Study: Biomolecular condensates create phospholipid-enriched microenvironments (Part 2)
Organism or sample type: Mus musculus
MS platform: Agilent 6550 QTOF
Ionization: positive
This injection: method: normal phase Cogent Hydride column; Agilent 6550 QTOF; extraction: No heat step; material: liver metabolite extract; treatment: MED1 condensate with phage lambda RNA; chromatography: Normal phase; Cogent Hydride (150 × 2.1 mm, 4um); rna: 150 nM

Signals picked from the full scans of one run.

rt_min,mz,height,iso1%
1.34,654.3,1.9e5,38
1.34,647.5,1.5e5,45
1.34,473.3,8.2e4,42
1.34,637.3,6.8e4,38
1.34,708.5,4.2e4,44
1.36,420.3,2.5e5,19
1.36,442.3,5.5e4,-
1.36,339.3,4.5e4,-
1.36,281.2,4.1e4,-
1.37,579.5,1.3e5,-
1.37,149.0,9.5e4,-
1.37,313.1,8.7e4,23
1.37,561.5,6.3e4,42
1.37,325.3,6.0e4,-
1.37,163.1,5.5e4,-
1.37,313.3,5.1e4,-
1.39,502.3,1.5e6,29
1.39,485.3,1.3e6,29
1.39,438.3,1.5e5,13
1.39,327.1,9.2e4,20
1.39,337.2,8.0e4,-
1.39,530.3,7.3e4,32
1.39,311.3,6.5e4,-
1.39,133.1,4.4e4,-
1.39,325.2,4.1e4,-
1.39,439.3,3.9e4,-
1.39,149.1,3.6e4,-
1.41,452.3,4.0e5,5
1.41,543.3,2.8e5,37
1.41,392.3,1.6e5,-
1.41,453.3,9.5e4,21
1.42,414.2,3.8e4,-
1.44,393.3,1.6e7,25
1.44,376.3,7.1e6,21
1.44,751.5,4.2e5,47
1.44,434.3,2.5e5,27
1.44,768.5,1.3e5,45
1.44,421.3,1.0e5,28
1.44,366.4,7.5e4,-
1.46,209.2,1.8e5,15
